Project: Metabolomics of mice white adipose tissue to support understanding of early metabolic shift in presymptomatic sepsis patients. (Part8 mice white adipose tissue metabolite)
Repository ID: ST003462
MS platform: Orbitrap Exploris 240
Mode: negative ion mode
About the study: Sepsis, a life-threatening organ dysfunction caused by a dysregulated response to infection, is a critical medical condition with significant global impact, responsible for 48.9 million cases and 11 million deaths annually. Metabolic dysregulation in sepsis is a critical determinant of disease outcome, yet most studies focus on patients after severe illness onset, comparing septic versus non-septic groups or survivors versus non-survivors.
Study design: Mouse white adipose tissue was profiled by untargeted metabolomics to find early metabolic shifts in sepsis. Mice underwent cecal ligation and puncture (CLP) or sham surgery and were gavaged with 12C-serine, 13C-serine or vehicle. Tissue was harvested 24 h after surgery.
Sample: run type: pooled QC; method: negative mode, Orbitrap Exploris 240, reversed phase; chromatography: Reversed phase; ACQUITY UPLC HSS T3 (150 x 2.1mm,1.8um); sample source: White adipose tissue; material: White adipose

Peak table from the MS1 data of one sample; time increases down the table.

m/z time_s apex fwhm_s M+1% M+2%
525.989 497 1.9e5 3 32 -
185.845 497 1.3e5 59 - -
396.891 497 1.0e5 77 - -
437.944 497 8.8e4 3 - -
439.940 497 8.1e4 3 - -
429.048 497 7.6e4 3 - -
502.008 497 7.4e4 3 - -
474.992 497 7.2e4 3 - -
151.884 497 6.8e4 57 - -
294.880 497 4.4e4 61 - -
756.740 497 4.3e4 62 - -
403.849 497 4.0e4 14 - -
822.728 498 3.7e4 11 - -
141.936 498 3.2e4 36 - -
102.934 499 8.9e4 13 - -
257.176 499 7.4e4 3 - -
422.231 499 5.7e4 3 - -
160.893 499 5.6e4 18 - -
690.694 499 4.4e4 12 - -
343.893 499 3.5e4 32 - -
372.899 499 3.3e4 8 - -
557.814 499 3.2e4 8 - -
591.764 499 3.1e4 4 - -
219.950 499 8.7e4 26 - -
271.893 499 7.7e4 61 - -
216.864 499 6.7e4 26 - -
622.707 499 6.2e4 81 - -
660.824 499 5.0e4 64 - -
178.904 499 4.7e4 60 - -
294.869 499 4.4e4 69 - -
233.890 499 3.4e4 23 - -
187.861 500 1.0e5 70 - -
223.901 500 9.6e4 8 - -
216.883 500 6.9e4 30 - -
204.018 500 5.9e4 46 - -
155.897 500 5.5e4 41 - -
508.874 500 4.7e4 65 - -
270.971 500 4.2e4 53 - -
189.858 501 7.7e4 61 - -
316.801 501 7.1e4 61 - -
411.880 501 6.7e4 10 - -
310.857 501 6.2e4 60 - -
573.789 501 3.7e4 41 - -
226.892 501 1.7e5 57 - -
210.867 501 6.3e4 40 - -
162.893 501 6.1e4 50 - -
523.774 501 5.2e4 75 - -
346.863 501 3.4e4 12 - -
494.790 502 9.0e4 73 - -
622.761 502 8.3e4 36 - -
478.777 502 6.1e4 89 - -
324.835 502 6.0e4 59 - -
724.703 502 5.8e4 61 - -
297.925 502 4.5e4 44 - -
766.695 502 3.7e4 26 - -
133.907 503 1.5e5 57 - -
150.876 503 1.4e5 56 - -
125.899 503 7.4e4 57 - -
324.881 503 5.3e4 46 - -
394.818 503 4.3e4 46 - -
158.012 503 3.6e4 6 - -
174.865 503 3.5e4 8 - -
314.848 503 3.5e4 11 - -
328.827 503 1.4e5 77 - -
129.976 503 1.0e5 106 - -
576.862 503 3.6e4 12 - -
214.880 503 3.4e4 9 - -
347.841 503 3.4e4 22 - -
186.113 503 3.3e4 10 - -
119.033 503 3.2e4 11 - -
233.930 504 1.5e5 72 - -
212.921 504 4.7e4 55 - -
524.775 504 4.6e4 61 - -
616.768 504 3.7e4 14 - -
159.008 504 3.4e4 18 - -
667.705 504 3.3e4 11 - -
184.890 504 3.2e4 9 - -
481.793 504 3.2e4 10 - -
602.792 504 1.0e5 56 - -
146.935 504 5.2e4 71 - -
669.749 504 4.8e4 67 - -
160.976 504 3.9e4 53 - -
256.868 504 3.9e4 36 - -
143.935 505 1.4e5 67 - -
223.901 505 1.1e5 4 - -
189.932 505 9.8e4 75 - -
176.909 505 9.8e4 55 - -
219.845 505 5.3e4 44 - -
437.222 505 5.2e4 3 - -
348.839 505 4.8e4 41 - -
530.792 505 4.5e4 38 - -
539.825 505 4.1e4 27 - -
221.842 505 4.0e4 28 - -
342.854 505 4.0e4 41 - -
231.871 505 4.0e4 48 - -
263.866 505 3.9e4 9 - -
325.907 505 3.8e4 73 - -
104.929 505 3.5e4 18 - -
133.904 505 3.5e4 55 - -
173.909 506 7.1e4 56 - -
194.924 506 6.3e4 83 - -
286.051 506 6.1e4 3 - -
136.984 506 3.9e4 23 - -
201.867 506 3.9e4 8 - -
102.957 506 3.7e4 28 - -
87.925 506 3.5e4 42 - -
276.896 506 3.4e4 6 - -
241.914 506 3.4e4 9 - -
328.890 506 3.1e4 6 - -
328.213 506 1.5e5 3 - -
117.000 506 3.5e4 11 - -
744.784 506 3.4e4 7 - -
388.874 507 1.6e5 60 - -
474.835 507 1.5e5 79 17 -
378.918 507 9.0e4 63 - -
592.837 507 7.9e4 57 - -
440.886 507 7.1e4 53 - -
210.884 507 7.0e4 60 - -
443.831 508 1.2e5 74 - -
205.014 508 8.0e4 57 - -
375.843 508 5.8e4 64 - -
604.792 508 5.1e4 37 - -
654.805 508 4.5e4 22 - -
392.894 508 4.0e4 7 - -
538.801 508 3.9e4 10 - -
218.952 508 3.4e4 28 - -
189.940 508 3.2e4 12 - -
466.816 508 8.9e4 61 - -
670.780 508 7.5e4 60 - -
299.234 508 7.4e4 3 - -
353.849 508 6.9e4 61 - -
212.882 508 5.6e4 30 - -
171.886 508 4.6e4 46 - -
149.004 508 4.3e4 22 - -
598.779 508 3.5e4 6 - -
185.875 508 3.2e4 5 - -
197.890 509 1.4e5 61 - -
462.878 509 1.1e5 73 - -
222.950 509 8.3e4 57 - -
164.836 509 5.9e4 59 - -
172.909 509 4.3e4 55 - -
792.690 510 9.8e4 71 - -
514.893 510 4.6e4 35 - -
266.896 510 4.5e4 51 - -
324.908 510 3.8e4 7 - -
406.862 510 3.2e4 41 - -
387.286 510 8.7e4 3 - -
617.767 510 5.1e4 21 - -
141.913 510 5.0e4 63 - -
228.846 511 1.4e5 47 - -
161.850 511 1.2e5 56 - -
352.853 511 1.1e5 65 - -
209.834 511 1.1e5 42 - -
209.923 511 6.5e4 24 - -
121.904 511 6.3e4 24 - -
237.873 511 5.1e4 27 - -
83.931 511 4.6e4 13 - -
295.882 511 4.6e4 46 - -
350.125 512 1.8e5 4 - -
401.123 512 1.2e5 3 - -
517.968 512 1.2e5 4 - -
180.906 512 8.3e4 23 - -
325.833 512 7.3e4 26 - -
615.041 512 6.4e4 3 - -
738.767 512 4.4e4 49 - -
505.801 512 4.2e4 56 - -
297.827 512 8.5e4 61 - -
411.078 512 6.8e4 3 - -
206.855 512 5.1e4 62 - -
464.803 512 4.9e4 61 - -
175.962 512 4.4e4 29 - -
309.153 512 3.8e4 11 - -
357.922 512 3.5e4 6 - -
253.919 513 1.7e5 71 - -
486.786 513 5.5e4 74 - -
199.887 513 5.2e4 17 - -
260.917 513 4.6e4 63 - -
309.857 513 4.6e4 71 - -
452.923 514 3.9e4 31 - -
466.796 514 3.3e4 13 - -
538.801 514 3.2e4 9 - -
365.140 514 1.6e5 9 20 -
511.071 514 6.7e4 7 - -
382.131 514 6.1e4 9 - -
339.807 514 5.8e4 57 - -
579.058 514 5.2e4 3 - -
443.083 514 4.9e4 9 - -
178.911 514 4.6e4 56 - -
156.895 514 4.2e4 14 - -
214.926 514 3.4e4 27 - -
303.913 515 1.4e5 57 - -
240.872 515 1.1e5 56 - -
433.128 515 7.2e4 4 - -
175.910 515 5.2e4 20 - -
673.743 515 3.8e4 7 - -
302.874 515 3.4e4 17 - -
124.891 515 3.4e4 11 - -
123.902 516 2.0e5 63 - -
159.897 516 1.3e5 53 - -
186.904 516 1.3e5 28 - -
238.937 516 1.2e5 29 - -
293.885 516 1.2e5 47 - -
163.847 516 1.2e5 55 - -
230.843 516 1.0e5 54 - -
123.878 516 8.9e4 47 - -
163.897 516 8.6e4 15 - -
245.887 516 8.1e4 42 - -
184.856 516 5.2e4 22 - -
158.939 516 4.7e4 19 - -
163.978 516 4.2e4 28 - -
494.816 516 3.6e4 11 - -
426.829 516 3.6e4 12 - -
251.938 516 3.4e4 24 - -
251.915 516 3.2e4 5 - -
142.914 516 2.0e5 34 - -
252.916 516 1.6e5 46 - -
214.867 516 1.2e5 57 - -
114.918 516 1.0e5 56 - -
122.894 516 9.4e4 54 - -
98.939 516 9.1e4 5 - -
213.873 516 8.5e4 58 - -
200.859 516 7.9e4 4 - -
183.856 516 6.7e4 3 - -
191.860 516 6.4e4 27 - -
283.856 516 5.4e4 17 - -
269.877 516 5.2e4 48 - -
222.901 516 4.9e4 21 - -
88.933 516 4.5e4 60 - -
174.926 516 4.5e4 3 - -
171.879 516 4.3e4 46 - -
165.844 516 3.8e4 21 - -
515.823 516 3.4e4 13 - -
132.923 516 3.3e4 5 - -
403.849 516 3.2e4 19 - -
292.869 517 5.8e4 66 - -
237.930 517 5.0e4 65 - -
793.690 517 4.9e4 3 - -
274.859 517 4.6e4 34 - -
289.895 517 4.4e4 65 - -
347.841 517 3.2e4 15 - -
229.874 518 9.9e4 72 - -
220.896 518 9.3e4 60 - -
233.861 518 9.0e4 57 - -
233.155 518 8.1e4 3 - -
209.919 518 3.8e4 11 - -
119.033 518 3.3e4 11 - -
306.908 518 3.2e4 15 - -
285.853 518 3.2e4 17 - -
349.836 518 1.8e5 61 - -
223.901 518 1.1e5 12 - -
656.715 518 6.7e4 25 - -
657.749 518 3.8e4 67 - -
227.901 518 3.7e4 28 - -
518.831 518 3.6e4 7 - -
748.722 518 3.4e4 9 - -
414.851 518 3.4e4 9 - -
333.864 518 3.4e4 17 - -
488.779 518 3.2e4 9 - -
242.944 519 1.8e5 75 - -
153.900 519 1.4e5 62 - -
207.976 519 6.9e4 57 - -
190.933 519 6.8e4 41 - -
586.818 519 6.0e4 33 - -
205.883 519 5.4e4 17 - -
190.888 519 5.4e4 60 - -
410.812 519 3.6e4 60 - -
187.873 519 3.4e4 10 - -
392.894 519 3.4e4 9 - -
690.694 519 3.2e4 4 - -
521.774 520 1.2e5 75 - -
480.811 520 4.8e4 11 - -
121.923 520 4.7e4 13 - -
266.896 520 3.9e4 9 - -
305.870 520 3.4e4 3 - -
393.894 520 5.5e4 74 - -
182.902 520 3.8e4 12 - -
483.792 520 3.5e4 7 - -
496.790 520 3.2e4 9 - -
620.764 521 1.1e5 81 - -
310.931 521 9.2e4 66 - -
174.908 521 8.2e4 55 - -
136.902 521 6.1e4 38 - -
175.962 521 5.5e4 8 - -
197.902 521 5.1e4 69 - -
439.889 521 4.9e4 71 - -
321.872 521 3.6e4 6 - -
221.842 521 3.4e4 16 - -
365.885 521 3.3e4 10 - -
524.849 522 1.2e5 56 - -
608.736 522 3.8e4 5 - -
395.892 522 3.8e4 3 - -
371.901 522 9.3e4 78 - -
448.132 522 8.8e4 3 - -
458.161 522 7.8e4 3 - -
102.933 522 7.3e4 8 - -
446.906 522 5.6e4 13 - -
126.874 522 3.3e4 12 - -
488.828 523 6.6e4 29 - -
548.798 523 5.4e4 13 - -
161.894 523 5.3e4 55 - -
436.132 523 5.1e4 53 - -
155.897 523 5.0e4 16 - -
672.780 523 4.2e4 17 - -
498.785 523 3.8e4 37 - -
576.862 523 3.8e4 7 - -
159.008 523 3.2e4 15 - -
507.876 523 3.2e4 7 - -
288.937 523 3.2e4 11 - -
534.805 524 1.5e5 63 - -
247.902 524 7.6e4 55 - -
143.932 524 4.5e4 46 - -
488.808 524 4.1e4 7 - -
320.834 524 3.4e4 13 - -
187.889 524 3.3e4 35 - -
149.004 524 3.3e4 13 - -
519.778 524 3.2e4 10 - -
105.017 524 3.2e4 21 - -
497.849 524 5.1e4 26 - -
93.909 524 5.0e4 49 - -
398.887 524 3.9e4 6 - -
394.817 524 3.7e4 9 - -
162.934 524 3.6e4 5 - -
91.912 525 1.3e5 62 - -
236.929 525 1.1e5 64 - -
219.951 525 9.9e4 12 - -
223.901 525 7.9e4 4 - -
589.762 525 7.2e4 36 - -
199.900 525 4.9e4 33 - -
330.899 525 3.5e4 22 - -
386.860 525 3.4e4 5 - -
212.911 526 9.4e4 3 - -
131.951 526 9.2e4 62 - -
281.902 526 7.3e4 30 - -
412.192 526 6.7e4 3 - -
302.912 526 6.7e4 36 - -
193.857 526 6.2e4 58 - -
198.932 526 5.0e4 69 - -
114.949 526 3.7e4 3 - -
338.873 526 3.6e4 47 - -
147.947 526 4.2e4 44 - -
102.933 527 8.6e4 7 - -
527.275 528 2.0e5 6 - -
615.268 528 1.8e5 6 42 -
761.197 528 1.4e5 6 - -
677.239 528 1.1e5 6 - -
570.210 528 8.6e4 6 - -
727.151 528 7.9e4 5 - -
118.993 528 7.1e4 10 - -
649.131 528 7.0e4 5 - -
152.978 528 3.7e4 8 - -
703.166 528 1.6e5 5 59 -
647.206 528 1.2e5 5 - -
935.513 528 1.2e5 4 79 -
555.240 528 1.1e5 4 - -
687.192 528 1.0e5 5 - -
647.132 528 8.0e4 5 - -
186.934 528 7.9e4 6 - -
701.185 528 7.6e4 4 - -
755.181 528 6.5e4 5 - -
524.209 528 5.8e4 3 - -
278.890 528 4.9e4 11 - -
255.929 529 1.8e5 7 - -
620.223 529 1.8e5 5 42 -
530.205 529 1.5e5 3 - -
751.512 529 1.4e5 3 - -
599.243 529 1.3e5 3 - -
469.264 529 1.3e5 5 - -
229.937 529 1.2e5 6 - -
495.266 529 1.2e5 4 - -
945.525 529 1.1e5 4 - -
715.200 529 1.1e5 5 67 -
509.236 529 1.0e5 5 - -
572.147 529 9.7e4 4 - -
353.200 529 9.5e4 4 - -
203.074 529 9.2e4 4 - -
217.952 529 9.0e4 8 - -
922.545 529 8.9e4 3 - -
93.957 529 8.8e4 3 - -
556.200 529 8.6e4 3 - -
293.178 529 8.1e4 4 - -
551.198 529 7.9e4 4 - -
544.205 529 7.8e4 5 - -
131.944 529 7.6e4 4 - -
455.313 529 7.6e4 3 - -
737.148 529 6.8e4 3 - -
874.535 529 6.5e4 3 - -
574.225 529 6.5e4 5 - -
442.166 529 6.5e4 5 - -
391.907 529 6.3e4 5 - -
133.992 529 5.9e4 6 - -
388.890 529 5.3e4 5 - -
593.273 529 5.2e4 5 - -
188.942 530 1.9e5 7 - -
609.251 530 1.7e5 5 25 -
833.539 530 1.2e5 3 - -
555.196 530 1.2e5 3 - -
611.156 530 1.2e5 5 - -
390.907 530 1.1e5 11 - -
561.232 530 1.0e5 4 - -
655.167 530 7.7e4 4 - -
